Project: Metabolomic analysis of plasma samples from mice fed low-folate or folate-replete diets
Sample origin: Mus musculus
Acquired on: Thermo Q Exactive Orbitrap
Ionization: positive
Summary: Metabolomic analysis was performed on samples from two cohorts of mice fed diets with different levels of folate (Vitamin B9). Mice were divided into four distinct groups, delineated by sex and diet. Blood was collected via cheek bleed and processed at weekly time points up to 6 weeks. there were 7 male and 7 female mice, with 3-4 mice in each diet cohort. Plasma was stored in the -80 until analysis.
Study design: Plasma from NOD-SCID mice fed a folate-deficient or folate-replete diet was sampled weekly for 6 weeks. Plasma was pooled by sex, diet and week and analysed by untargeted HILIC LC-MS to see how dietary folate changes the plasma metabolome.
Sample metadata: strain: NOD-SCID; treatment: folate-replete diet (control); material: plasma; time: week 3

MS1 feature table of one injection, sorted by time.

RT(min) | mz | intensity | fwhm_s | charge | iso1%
1.67 | 416.267 | 4.5e5 | 15 | - | -
1.67 | 92.731 | 4.1e5 | 13 | - | -
1.67 | 372.310 | 3.9e5 | 9 | - | -
1.67 | 319.284 | 3.6e5 | 14 | - | -
1.67 | 211.169 | 3.6e5 | 9 | - | -
1.67 | 229.199 | 3.3e5 | 13 | - | -
1.69 | 746.567 | 9.5e5 | 17 | - | -
1.69 | 299.258 | 4.6e5 | 10 | - | -
1.69 | 380.337 | 4.6e5 | 16 | - | -
1.69 | 791.576 | 4.5e5 | 15 | - | -
1.69 | 336.311 | 4.3e5 | 17 | - | -
1.69 | 758.220 | 4.0e5 | 17 | - | -
1.69 | 759.128 | 3.5e5 | 11 | - | -
1.71 | 265.252 | 8.6e5 | 13 | - | -
1.71 | 315.174 | 8.1e5 | 20 | - | -
1.71 | 305.247 | 7.8e5 | 11 | - | -
1.71 | 770.600 | 5.6e5 | 30 | - | -
1.71 | 504.320 | 5.2e5 | 13 | - | -
1.71 | 84.060 | 5.0e5 | 13 | - | -
1.71 | 784.657 | 4.6e5 | 9 | - | -
1.71 | 92.620 | 4.4e5 | 8 | - | -
1.71 | 790.537 | 4.0e5 | 18 | - | -
1.71 | 208.170 | 4.0e5 | 11 | - | -
1.71 | 198.185 | 4.0e5 | 15 | - | -
1.71 | 89.839 | 3.6e5 | 15 | - | -
1.71 | 363.310 | 3.2e5 | 10 | - | -
1.71 | 191.143 | 2.9e5 | 11 | - | -
1.73 | 90.290 | 8.7e5 | 16 | - | -
1.73 | 329.005 | 8.1e5 | 14 | - | -
1.73 | 184.070 | 7.7e5 | 17 | - | -
1.73 | 650.438 | 7.5e5 | 16 | - | -
1.73 | 352.321 | 6.6e5 | 10 | - | -
1.73 | 468.389 | 6.4e5 | 13 | - | -
1.73 | 794.567 | 5.6e5 | 20 | - | -
1.73 | 87.622 | 5.5e5 | 13 | - | -
1.73 | 354.336 | 5.2e5 | 10 | - | -
1.73 | 678.468 | 4.2e5 | 7 | - | -
1.73 | 287.237 | 3.9e5 | 15 | - | -
1.74 | 278.247 | 8.8e5 | 8 | - | -
1.74 | 346.168 | 6.5e5 | 8 | - | -
1.74 | 453.368 | 6.4e5 | 14 | - | -
1.74 | 245.226 | 6.3e5 | 11 | - | -
1.74 | 271.227 | 4.0e5 | 6 | - | -
1.76 | 299.138 | 1.0e6 | 13 | - | -
1.76 | 327.008 | 1.0e6 | 14 | - | -
1.76 | 279.232 | 9.3e5 | 17 | - | -
1.76 | 811.666 | 9.3e5 | 22 | - | -
1.76 | 705.580 | 8.1e5 | 14 | - | -
1.76 | 321.242 | 6.7e5 | 20 | - | -
1.76 | 284.294 | 4.4e5 | 11 | - | -
1.76 | 117.070 | 4.4e5 | 13 | - | -
1.76 | 736.574 | 4.2e5 | 8 | - | -
1.78 | 219.195 | 9.6e5 | 13 | - | -
1.78 | 254.248 | 6.7e5 | 18 | - | -
1.78 | 98.984 | 6.5e5 | 15 | - | -
1.78 | 563.551 | 5.8e5 | 11 | - | -
1.78 | 580.433 | 5.4e5 | 16 | - | -
1.78 | 296.258 | 5.2e5 | 18 | - | -
1.78 | 421.317 | 4.7e5 | 20 | - | -
1.80 | 392.254 | 9.2e5 | 15 | - | -
1.80 | 171.138 | 9.2e5 | 11 | - | -
1.80 | 251.200 | 4.2e5 | 9 | - | -
1.80 | 277.201 | 4.1e5 | 10 | - | -
1.80 | 236.222 | 3.8e5 | 7 | - | -
1.80 | 189.148 | 3.6e5 | 10 | - | -
1.80 | 140.011 | 3.4e5 | 11 | - | -
1.82 | 345.274 | 7.3e5 | 10 | - | -
1.82 | 566.322 | 6.8e5 | 18 | - | -
1.82 | 415.211 | 5.4e5 | 11 | - | -
1.82 | 479.330 | 4.1e5 | 9 | - | -
1.86 | 504.345 | 7.4e5 | 7 | - | -
1.86 | 536.372 | 6.7e5 | 26 | - | -
1.86 | 192.138 | 5.3e5 | 10 | - | -
1.86 | 101.096 | 5.2e5 | 7 | - | -
1.86 | 282.287 | 4.3e5 | 8 | - | -
1.86 | 480.344 | 4.1e5 | 18 | - | -
1.88 | 424.342 | 9.8e5 | 15 | - | -
1.88 | 398.326 | 9.7e5 | 13 | - | -
1.88 | 163.075 | 7.7e5 | 10 | - | -
1.88 | 387.193 | 4.4e5 | 18 | - | -
1.88 | 524.690 | 4.3e5 | 8 | - | -
1.88 | 502.332 | 4.1e5 | 11 | - | -
1.90 | 544.297 | 7.7e5 | 17 | - | -
1.90 | 97.101 | 6.8e5 | 10 | - | -
1.90 | 520.654 | 6.4e5 | 16 | - | -
1.90 | 166.063 | 6.0e5 | 20 | - | -
1.90 | 253.143 | 5.6e5 | 7 | - | -
1.90 | 113.060 | 5.5e5 | 13 | - | -
1.90 | 468.389 | 4.1e5 | 6 | - | -
1.90 | 130.587 | 3.0e5 | 7 | - | -
1.92 | 496.632 | 9.4e5 | 22 | - | -
1.92 | 87.287 | 7.4e5 | 10 | - | -
1.92 | 309.227 | 7.3e5 | 10 | - | -
1.92 | 455.296 | 7.0e5 | 22 | - | -
1.92 | 221.153 | 4.0e5 | 18 | - | -
1.92 | 812.669 | 3.8e5 | 16 | - | -
1.94 | 506.364 | 8.0e5 | 7 | - | -
1.94 | 255.159 | 7.9e5 | 9 | - | -
1.94 | 652.411 | 7.5e5 | 11 | - | -
1.94 | 71.072 | 5.9e5 | 18 | - | -
1.94 | 258.110 | 5.3e5 | 10 | - | -
1.94 | 427.361 | 5.2e5 | 21 | - | -
1.94 | 87.623 | 3.1e5 | 20 | - | -
1.96 | 508.376 | 8.3e5 | 16 | - | -
1.96 | 272.222 | 6.6e5 | 10 | - | -
1.96 | 104.107 | 5.7e5 | 23 | - | -
1.96 | 86.095 | 3.4e5 | 23 | - | -
1.97 | 163.133 | 7.9e5 | 7 | - | -
1.97 | 540.366 | 7.8e5 | 25 | - | -
1.97 | 104.105 | 6.2e5 | 24 | - | -
1.97 | 481.312 | 4.6e5 | 16 | - | -
1.97 | 140.011 | 4.6e5 | 7 | - | -
1.97 | 744.589 | 4.2e5 | 21 | - | -
1.97 | 520.033 | 3.9e5 | 15 | - | -
1.97 | 705.579 | 3.0e5 | 37 | - | -
1.97 | 124.334 | 2.5e5 | 13 | - | -
1.99 | 372.310 | 8.0e5 | 17 | - | -
1.99 | 504.344 | 7.3e5 | 12 | - | -
1.99 | 368.279 | 7.2e5 | 13 | - | -
1.99 | 124.083 | 7.0e5 | 22 | - | -
1.99 | 459.280 | 4.6e5 | 9 | - | -
2.01 | 496.399 | 5.1e5 | 9 | - | -
2.01 | 183.102 | 5.0e5 | 9 | - | -
2.01 | 270.102 | 3.8e5 | 14 | - | -
2.03 | 483.363 | 4.7e5 | 30 | - | -
2.03 | 92.844 | 2.5e5 | 6 | - | -
2.05 | 166.144 | 8.4e5 | 6 | - | -
2.05 | 179.128 | 8.1e5 | 6 | - | -
2.05 | 469.312 | 7.2e5 | 13 | - | -
2.05 | 84.620 | 6.6e5 | 20 | - | -
2.05 | 184.069 | 5.9e5 | 12 | - | -
2.05 | 155.107 | 5.3e5 | 17 | - | -
2.05 | 496.627 | 5.1e5 | 13 | - | -
2.05 | 237.169 | 4.6e5 | 9 | - | -
2.05 | 230.248 | 3.5e5 | 7 | - | -
2.05 | 289.212 | 2.6e5 | 8 | - | -
2.07 | 240.232 | 8.7e5 | 15 | - | -
2.07 | 181.159 | 8.4e5 | 8 | - | -
2.07 | 344.279 | 5.9e5 | 10 | - | -
2.07 | 323.206 | 4.4e5 | 7 | - | -
2.07 | 133.101 | 3.7e5 | 23 | - | -
2.07 | 243.206 | 2.9e5 | 6 | - | -
2.07 | 365.207 | 2.8e5 | 5 | - | -
2.09 | 200.128 | 1.0e6 | 8 | - | -
2.09 | 227.164 | 5.0e5 | 7 | - | -
2.09 | 124.112 | 4.3e5 | 7 | - | -
2.09 | 118.065 | 3.6e5 | 9 | - | -
2.11 | 107.070 | 8.3e5 | 9 | - | -
2.11 | 181.178 | 7.8e5 | 5 | - | -
2.11 | 342.264 | 4.2e5 | 7 | - | -
2.11 | 173.133 | 3.2e5 | 9 | - | -
2.13 | 311.222 | 9.4e5 | 6 | - | -
2.13 | 277.181 | 9.0e5 | 6 | - | -
2.13 | 370.223 | 4.3e5 | 7 | - | -
2.13 | 89.842 | 4.2e5 | 21 | - | -
2.13 | 115.075 | 3.6e5 | 15 | - | -
2.15 | 172.133 | 1.0e6 | 216 | - | -
2.15 | 428.302 | 9.8e5 | 5 | - | -
2.15 | 315.264 | 9.4e5 | 7 | - | -
2.15 | 158.118 | 9.4e5 | 9 | - | -
2.15 | 316.248 | 7.1e5 | 6 | - | -
2.15 | 593.333 | 6.4e5 | 8 | - | -
2.15 | 211.144 | 5.1e5 | 10 | - | -
2.15 | 418.264 | 3.3e5 | 6 | - | -
2.17 | 326.198 | 9.6e5 | 5 | - | -
2.17 | 101.060 | 7.4e5 | 193 | - | -
2.17 | 157.084 | 6.4e5 | 6 | - | -
2.17 | 167.107 | 6.0e5 | 8 | - | -
2.17 | 180.102 | 4.0e5 | 9 | - | -
2.17 | 787.662 | 3.3e5 | 23 | 1 | 66
2.17 | 237.196 | 2.8e5 | 12 | - | -
2.17 | 258.110 | 2.6e5 | 7 | - | -
2.19 | 165.113 | 6.4e5 | 15 | - | -
2.19 | 221.138 | 6.3e5 | 6 | - | -
2.19 | 240.159 | 5.6e5 | 6 | - | -
2.19 | 197.128 | 5.3e5 | 5 | - | -
2.19 | 290.232 | 5.2e5 | 7 | - | -
2.19 | 106.086 | 5.2e5 | 9 | - | -
2.19 | 202.107 | 4.7e5 | 5 | - | -
2.19 | 440.240 | 4.3e5 | 6 | - | -
2.19 | 628.536 | 3.8e5 | 34 | - | -
2.19 | 128.107 | 3.7e5 | 8 | - | -
2.19 | 123.117 | 3.6e5 | 9 | - | -
2.19 | 186.113 | 3.0e5 | 6 | - | -
2.19 | 81.070 | 2.0e5 | 5 | - | -
2.20 | 288.216 | 1.0e6 | 5 | - | -
2.20 | 172.097 | 8.1e5 | 25 | - | -
2.20 | 200.092 | 7.7e5 | 7 | - | -
2.20 | 176.092 | 7.0e5 | 14 | - | -
2.20 | 168.066 | 6.8e5 | 12 | - | -
2.20 | 216.159 | 5.8e5 | 5 | - | -
2.20 | 286.201 | 5.1e5 | 9 | - | -
2.20 | 401.382 | 4.8e5 | 33 | - | -
2.20 | 223.169 | 4.6e5 | 33 | - | -
2.20 | 382.271 | 2.7e5 | 12 | - | -
2.20 | 153.127 | 2.4e5 | 9 | - | -
2.22 | 87.063 | 5.4e5 | 34 | - | -
2.22 | 189.113 | 5.2e5 | 9 | - | -
2.22 | 398.362 | 4.5e5 | 21 | - | -
2.22 | 84.044 | 4.1e5 | 13 | - | -
2.22 | 92.008 | 4.1e5 | 6 | - | -
2.22 | 534.296 | 3.5e5 | 7 | - | -
2.22 | 820.619 | 2.8e5 | 10 | - | -
2.22 | 185.117 | 2.3e5 | 12 | - | -
2.22 | 125.096 | 2.1e5 | 18 | - | -
2.22 | 184.060 | 2.0e5 | 13 | - | -
2.24 | 813.680 | 9.0e5 | 67 | - | -
2.24 | 358.207 | 3.2e5 | 10 | - | -
2.24 | 824.614 | 3.1e5 | 20 | - | -
2.24 | 574.316 | 2.4e5 | 18 | - | -
2.24 | 183.102 | 2.1e5 | 16 | - | -
2.26 | 212.149 | 8.4e5 | 14 | - | -
2.26 | 194.085 | 3.7e5 | 8 | - | -
2.26 | 430.380 | 1.6e5 | 35 | - | -
2.26 | 742.573 | 1.6e5 | 12 | - | -
2.28 | 279.134 | 3.8e5 | 23 | - | -
2.30 | 835.074 | 5.7e5 | 19 | 3 | 172
2.30 | 887.563 | 3.7e5 | 8 | 1 | 65
2.30 | 812.673 | 2.4e5 | 42 | - | -
2.30 | 87.623 | 2.2e5 | 9 | - | -
2.30 | 602.349 | 1.5e5 | 8 | - | -
2.30 | 590.320 | 1.4e5 | 5 | - | -
2.32 | 836.076 | 4.4e5 | 14 | - | -
2.32 | 91.971 | 1.7e5 | 8 | - | -
2.32 | 767.576 | 1.5e5 | 11 | - | -
2.34 | 240.084 | 3.4e5 | 22 | - | -
2.34 | 828.550 | 2.6e5 | 55 | - | -
2.34 | 218.097 | 1.5e5 | 12 | - | -
2.34 | 386.362 | 1.4e5 | 12 | - | -
2.34 | 796.523 | 1.4e5 | 60 | - | -
2.36 | 120.081 | 6.5e5 | 25 | - | -
2.36 | 176.128 | 4.8e5 | 16 | - | -
2.36 | 212.084 | 3.6e5 | 26 | - | -
2.36 | 231.124 | 2.4e5 | 11 | - | -
2.36 | 98.984 | 1.9e5 | 25 | - | -
2.38 | 124.043 | 2.4e5 | 14 | - | -
2.38 | 163.133 | 2.0e5 | 8 | - | -
2.38 | 166.053 | 1.8e5 | 13 | - | -
2.38 | 193.159 | 1.3e5 | 106 | - | -
2.38 | 821.587 | 1.3e5 | 24 | - | -
2.38 | 336.326 | 1.1e5 | 11 | - | -
2.38 | 231.170 | 1.1e5 | 8 | - | -
2.40 | 208.097 | 3.4e5 | 20 | - | -
2.40 | 106.065 | 3.2e5 | 13 | - | -
2.40 | 906.598 | 1.4e5 | 37 | - | -
2.40 | 729.589 | 1.2e5 | 13 | - | -
2.40 | 793.591 | 1.1e5 | 7 | - | -
2.40 | 163.075 | 1.1e5 | 8 | - | -
2.40 | 401.247 | 9.9e4 | 12 | - | -
2.42 | 251.150 | 5.6e5 | 18 | - | -
2.42 | 166.086 | 5.1e5 | 22 | - | -
2.42 | 215.978 | 1.5e5 | 7 | - | -
2.42 | 468.308 | 1.3e5 | 15 | - | -
2.42 | 790.574 | 1.2e5 | 9 | - | -
2.42 | 332.331 | 1.1e5 | 16 | - | -
2.44 | 222.053 | 1.6e5 | 11 | - | -
2.44 | 198.053 | 1.6e5 | 8 | - | -
2.44 | 146.118 | 1.2e5 | 13 | - | -
2.44 | 792.551 | 1.2e5 | 11 | - | -
2.44 | 151.112 | 1.0e5 | 11 | - | -
2.46 | 176.038 | 5.8e5 | 29 | - | -
2.46 | 87.287 | 2.1e5 | 14 | - | -
2.46 | 840.642 | 1.5e5 | 27 | - | -
2.46 | 224.041 | 1.5e5 | 28 | - | -
2.46 | 109.076 | 1.2e5 | 41 | - | -
2.48 | 860.613 | 1.7e5 | 17 | - | -
2.48 | 211.169 | 1.6e5 | 35 | - | -
2.48 | 802.625 | 1.3e5 | 25 | - | -
2.48 | 858.592 | 1.0e5 | 11 | - | -
2.48 | 185.117 | 9.7e4 | 8 | - | -
2.50 | 169.097 | 1.0e6 | 16 | - | -
2.50 | 134.027 | 3.5e5 | 28 | - | -
2.50 | 89.729 | 2.8e5 | 8 | - | -
2.50 | 539.391 | 1.7e5 | 6 | - | -
2.50 | 122.060 | 1.4e5 | 6 | - | -
2.50 | 92.508 | 9.9e4 | 13 | - | -
2.50 | 608.465 | 9.8e4 | 9 | - | -
2.52 | 202.053 | 1.4e5 | 16 | - | -
2.52 | 84.731 | 7.7e4 | 11 | - | -
2.54 | 144.102 | 2.1e5 | 30 | - | -
2.54 | 261.189 | 1.9e5 | 29 | - | -
2.54 | 344.316 | 1.4e5 | 33 | - | -
2.54 | 580.433 | 1.2e5 | 11 | - | -
2.54 | 764.597 | 1.1e5 | 11 | - | -
2.54 | 155.070 | 9.9e4 | 13 | - | -
2.56 | 101.071 | 1.7e5 | 30 | - | -
2.56 | 110.071 | 1.7e5 | 6 | - | -
2.56 | 186.076 | 1.4e5 | 31 | - | -
2.56 | 170.100 | 1.3e5 | 11 | - | -
2.56 | 745.556 | 1.3e5 | 20 | - | -
2.56 | 766.536 | 9.8e4 | 20 | - | -
2.58 | 874.783 | 1.2e5 | 6 | - | -
2.58 | 166.123 | 1.0e5 | 9 | - | -
2.60 | 158.081 | 4.6e5 | 29 | - | -
2.60 | 98.071 | 3.0e5 | 11 | - | -
2.60 | 171.102 | 1.2e5 | 13 | - | -
2.60 | 149.060 | 1.2e5 | 24 | - | -
2.60 | 740.521 | 1.1e5 | 11 | - | -
2.60 | 820.619 | 9.5e4 | 13 | - | -
2.62 | 388.254 | 8.8e5 | 11 | 1 | 18
2.62 | 205.090 | 1.8e5 | 31 | - | -
2.62 | 198.185 | 1.7e5 | 11 | - | -
2.62 | 742.574 | 1.4e5 | 17 | - | -
2.62 | 549.375 | 1.4e5 | 9 | - | -
2.62 | 353.207 | 1.2e5 | 27 | - | -
2.62 | 838.557 | 1.0e5 | 14 | - | -
2.62 | 92.844 | 1.0e5 | 26 | - | -
2.62 | 585.270 | 1.0e5 | 7 | - | -
2.62 | 793.590 | 8.3e4 | 13 | - | -
2.62 | 81.045 | 8.3e4 | 8 | - | -
2.63 | 89.729 | 2.4e5 | 13 | - | -
2.63 | 180.175 | 1.6e5 | 6 | - | -
2.63 | 769.591 | 1.4e5 | 39 | - | -
2.63 | 602.348 | 1.4e5 | 12 | - | -
2.63 | 144.979 | 1.2e5 | 25 | - | -
2.63 | 180.102 | 1.2e5 | 47 | - | -
2.63 | 208.191 | 9.5e4 | 14 | - | -
2.63 | 215.103 | 9.1e4 | 7 | - | -
2.65 | 206.139 | 2.3e5 | 20 | - | -
2.65 | 183.113 | 1.3e5 | 28 | - | -
2.65 | 91.075 | 1.3e5 | 8 | - | -
2.65 | 371.227 | 1.2e5 | 8 | - | -
2.65 | 284.295 | 1.0e5 | 9 | - | -
2.65 | 190.097 | 1.0e5 | 9 | - | -
2.65 | 78.174 | 9.3e4 | 22 | - | -
2.65 | 135.143 | 9.0e4 | 6 | - | -
2.67 | 100.076 | 9.5e5 | 18 | - | -
2.67 | 162.076 | 6.0e5 | 32 | - | -
2.67 | 253.191 | 2.5e5 | 24 | - | -
2.67 | 787.663 | 2.2e5 | 60 | - | -
2.67 | 116.016 | 2.1e5 | 15 | - | -
2.67 | 87.287 | 1.8e5 | 24 | - | -
2.67 | 119.086 | 1.3e5 | 15 | - | -
2.67 | 86.096 | 1.3e5 | 12 | - | -
2.67 | 173.117 | 1.3e5 | 45 | - | -
2.67 | 250.988 | 1.2e5 | 145 | - | -
2.67 | 229.199 | 1.2e5 | 21 | - | -
2.67 | 115.075 | 1.0e5 | 9 | - | -
2.67 | 386.362 | 1.0e5 | 11 | - | -
2.67 | 125.082 | 9.5e4 | 7 | - | -
2.67 | 212.128 | 8.2e4 | 6 | - | -
2.67 | 358.207 | 8.1e4 | 8 | - | -
2.69 | 181.072 | 3.9e5 | 15 | - | -
2.69 | 251.037 | 3.7e5 | 9 | - | -
2.69 | 176.071 | 1.9e5 | 21 | - | -
2.69 | 794.566 | 1.1e5 | 31 | - | -
2.71 | 76.039 | 5.7e5 | 28 | - | -
2.71 | 91.054 | 3.8e5 | 33 | - | -
2.71 | 836.545 | 2.3e5 | 27 | - | -
2.73 | 193.134 | 2.9e5 | 194 | - | -
2.73 | 258.170 | 1.3e5 | 32 | - | -
2.73 | 131.070 | 1.3e5 | 13 | - | -
2.73 | 151.112 | 1.2e5 | 6 | - | -
2.73 | 138.066 | 9.8e4 | 12 | - | -
2.75 | 202.169 | 6.9e5 | 13 | - | -
2.75 | 132.102 | 5.2e5 | 13 | - | -
2.75 | 103.087 | 1.7e5 | 11 | - | -
2.75 | 88.039 | 1.3e5 | 21 | - | -
2.75 | 139.112 | 1.1e5 | 21 | - | -
2.77 | 195.084 | 6.5e5 | 27 | - | -
2.77 | 298.097 | 1.8e5 | 21 | - | -
2.77 | 202.145 | 8.7e4 | 8 | - | -
2.77 | 175.148 | 7.5e4 | 20 | - | -
2.77 | 799.667 | 7.4e4 | 7 | - | -
2.79 | 181.097 | 2.7e5 | 23 | - | -
2.79 | 127.039 | 2.6e5 | 12 | - | -
2.79 | 92.732 | 1.6e5 | 15 | - | -
2.79 | 127.087 | 1.2e5 | 18 | - | -
2.79 | 140.071 | 1.2e5 | 32 | - | -
2.79 | 211.108 | 1.2e5 | 52 | - | -
2.79 | 73.076 | 1.1e5 | 25 | - | -
2.79 | 187.097 | 9.6e4 | 19 | - | -
2.79 | 97.076 | 9.3e4 | 13 | - | -
2.79 | 243.149 | 8.3e4 | 19 | - | -
2.81 | 202.172 | 6.9e5 | 13 | - | -
2.81 | 116.071 | 4.0e5 | 31 | - | -
2.81 | 208.155 | 2.6e5 | 23 | - | -
2.81 | 202.196 | 1.9e5 | 14 | - | -
2.81 | 136.100 | 1.8e5 | 23 | - | -
2.81 | 96.044 | 1.4e5 | 10 | - | -
2.81 | 173.137 | 1.2e5 | 30 | - | -
2.81 | 122.071 | 1.1e5 | 14 | - | -
2.81 | 636.555 | 9.2e4 | 9 | - | -
2.83 | 245.095 | 4.9e5 | 19 | - | -
2.83 | 203.178 | 3.7e5 | 15 | - | -
2.83 | 226.068 | 3.2e5 | 20 | - | -
2.83 | 85.065 | 3.2e5 | 11 | - | -
2.83 | 252.144 | 1.0e5 | 13 | - | -
2.85 | 102.091 | 6.6e5 | 24 | - | -
2.85 | 203.176 | 2.0e5 | 17 | - | -
2.85 | 864.575 | 2.0e5 | 45 | - | -
2.85 | 246.187 | 1.5e5 | 15 | - | -
2.85 | 243.134 | 1.5e5 | 43 | - | -
2.85 | 829.554 | 1.3e5 | 38 | - | -
2.85 | 824.554 | 1.1e5 | 26 | - | -
2.85 | 792.550 | 1.1e5 | 12 | - | -
2.85 | 244.118 | 1.0e5 | 12 | - | -
2.85 | 197.129 | 9.5e4 | 17 | - | -
2.85 | 136.087 | 8.7e4 | 8 | - | -
2.87 | 158.045 | 7.0e5 | 31 | - | -
